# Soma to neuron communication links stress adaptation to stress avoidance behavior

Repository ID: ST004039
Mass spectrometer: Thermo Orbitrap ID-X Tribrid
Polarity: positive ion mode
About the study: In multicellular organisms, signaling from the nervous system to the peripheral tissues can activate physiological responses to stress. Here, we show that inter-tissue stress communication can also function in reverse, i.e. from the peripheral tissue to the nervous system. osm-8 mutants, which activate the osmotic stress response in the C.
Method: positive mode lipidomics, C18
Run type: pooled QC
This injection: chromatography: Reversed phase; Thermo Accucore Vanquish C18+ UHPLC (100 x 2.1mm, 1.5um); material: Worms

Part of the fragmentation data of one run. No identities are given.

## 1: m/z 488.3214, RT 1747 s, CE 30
ProductMz|I
59.0602|0.361
88.0961|0.337
88.1120|1.000
101.0444|0.379
141.9831|0.378
277.2761|0.325
286.2844|0.324

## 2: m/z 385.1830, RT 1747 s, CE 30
ProductMz|I
88.1125|0.755
97.0651|0.791
109.0645|1.000
123.0416|0.767
180.0971|0.586
185.0829|0.587
224.8937|0.522

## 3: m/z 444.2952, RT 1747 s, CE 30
ProductMz|I
65.7171|0.373
86.6989|0.364
88.1120|1.000
217.4182|0.387
219.9302|0.380

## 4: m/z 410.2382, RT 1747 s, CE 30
ProductMz|I
50.8499|1.000
61.3073|0.830
74.8689|0.849
97.0653|0.887
124.6266|0.760
170.5398|0.797

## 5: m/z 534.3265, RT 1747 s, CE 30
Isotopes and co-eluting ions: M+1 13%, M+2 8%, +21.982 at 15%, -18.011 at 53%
ProductMz|I
86.9190|0.893
88.1121|1.000
389.0798|0.963
528.7795|0.904

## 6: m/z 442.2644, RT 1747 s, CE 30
ProductMz|I
60.2798|0.553
72.4607|0.488
88.1121|1.000

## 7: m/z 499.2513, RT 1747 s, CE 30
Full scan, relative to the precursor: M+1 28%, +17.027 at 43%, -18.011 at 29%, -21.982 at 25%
ProductMz|I
54.9277|0.834
123.0420|1.000
162.8412|0.688
327.1421|0.819
372.7232|0.833

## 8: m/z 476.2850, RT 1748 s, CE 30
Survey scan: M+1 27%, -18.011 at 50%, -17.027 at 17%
ProductMz|I
59.0603|0.935
74.0965|0.847
88.1123|0.834
99.0437|1.000
101.0597|0.823
123.0797|0.793
145.1633|0.756

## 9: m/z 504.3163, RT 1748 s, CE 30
ProductMz|I
99.0440|1.000
102.1271|0.571
123.0800|0.660
199.7877|0.555

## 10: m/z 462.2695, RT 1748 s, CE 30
ProductMz|I
88.1117|1.000
97.0648|0.565
102.1272|0.630
136.9229|0.405
143.9715|0.447
169.0872|0.414

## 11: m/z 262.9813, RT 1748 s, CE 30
ProductMz|I
53.0284|0.242
87.1033|0.256
104.9921|1.000
127.0757|0.298

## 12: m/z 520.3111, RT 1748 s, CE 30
ProductMz|I
60.8952|0.958
123.0802|1.000
185.9413|0.843

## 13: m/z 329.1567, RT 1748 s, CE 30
ProductMz|I
70.0255|0.646
83.0740|0.687
125.1161|0.671
245.1871|0.731
329.1593|1.000

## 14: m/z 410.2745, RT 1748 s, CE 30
ProductMz|I
53.4895|0.775
62.6142|0.860
73.3043|0.920
85.6320|0.742
91.4547|0.979
99.0436|0.982
176.0857|1.000
184.0986|0.858
248.4024|0.848

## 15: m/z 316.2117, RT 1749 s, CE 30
ProductMz|I
98.9750|0.522
111.0438|1.000
204.7614|0.500
316.2085|0.522

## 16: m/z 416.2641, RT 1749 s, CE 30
ProductMz|I
74.0964|0.417
88.1120|1.000
95.0491|0.346
303.0289|0.303

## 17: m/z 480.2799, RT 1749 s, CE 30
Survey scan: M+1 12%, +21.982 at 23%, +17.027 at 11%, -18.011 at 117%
ProductMz|I
78.9155|0.723
87.9983|0.656
88.1119|1.000
97.0651|0.979
99.0437|0.726

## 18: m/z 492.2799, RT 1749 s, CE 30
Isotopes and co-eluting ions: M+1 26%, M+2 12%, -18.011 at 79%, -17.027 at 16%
ProductMz|I
66.8108|0.597
72.2638|0.613
87.6162|0.711
101.0595|1.000
131.7565|0.640
134.0082|0.639
357.7382|0.621

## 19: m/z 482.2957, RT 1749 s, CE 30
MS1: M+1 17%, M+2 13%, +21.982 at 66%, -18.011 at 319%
ProductMz|I
63.9569|0.993
77.0540|0.951
88.0416|1.000
103.9034|0.839

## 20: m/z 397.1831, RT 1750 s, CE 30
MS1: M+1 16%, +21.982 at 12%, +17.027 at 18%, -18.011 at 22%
ProductMz|I
91.6497|0.943
138.9865|0.891
167.6989|1.000
173.2508|0.883
183.5221|0.907
220.6166|0.926
269.2476|0.984
282.8797|0.938

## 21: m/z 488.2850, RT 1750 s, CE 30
ProductMz|I
59.0603|0.354
88.1121|1.000
191.1379|0.430
193.0712|0.385

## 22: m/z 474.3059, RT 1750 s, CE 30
ProductMz|I
50.7035|0.656
69.9023|0.635
82.4831|0.667
88.1120|1.000
90.4318|0.641
138.5162|0.686
233.1553|0.550

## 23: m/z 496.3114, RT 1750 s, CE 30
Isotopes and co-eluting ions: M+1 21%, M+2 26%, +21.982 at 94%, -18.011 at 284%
ProductMz|I
117.7885|0.833
121.2590|0.783
165.4818|1.000
189.6863|0.822
357.5999|0.890

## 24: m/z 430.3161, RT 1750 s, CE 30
ProductMz|I
85.5418|0.286
88.1120|1.000
97.5624|0.258
102.1272|0.260
157.6129|0.282
174.3153|0.282
176.6625|0.333
224.5186|0.262
408.7621|0.310

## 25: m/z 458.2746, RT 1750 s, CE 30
ProductMz|I
74.0962|0.555
88.1118|1.000
160.0614|0.395
221.9592|0.456

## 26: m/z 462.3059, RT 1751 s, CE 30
ProductMz|I
59.0602|0.887
88.1118|1.000
97.0648|0.650
99.0444|0.969
101.0595|0.730
102.1278|0.974
113.0593|0.808
115.0755|0.749
373.7111|0.792

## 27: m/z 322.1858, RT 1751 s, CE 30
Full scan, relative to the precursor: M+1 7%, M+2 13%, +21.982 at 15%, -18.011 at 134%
ProductMz|I
54.5555|0.894
133.8554|0.972
171.3341|0.986
199.4331|0.912
307.8517|1.000

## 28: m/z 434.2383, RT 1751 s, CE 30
ProductMz|I
88.1118|1.000
97.0646|0.835
99.0443|0.541
99.8781|0.398
123.0810|0.499
360.2290|0.421

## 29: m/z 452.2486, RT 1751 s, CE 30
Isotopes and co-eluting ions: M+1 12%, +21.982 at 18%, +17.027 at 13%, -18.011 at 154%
ProductMz|I
80.8544|0.808
100.6024|1.000
101.4675|0.894
256.1224|0.857

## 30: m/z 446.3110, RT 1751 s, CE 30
ProductMz|I
59.0604|0.328
88.1122|1.000
99.9694|0.304
102.1277|0.329
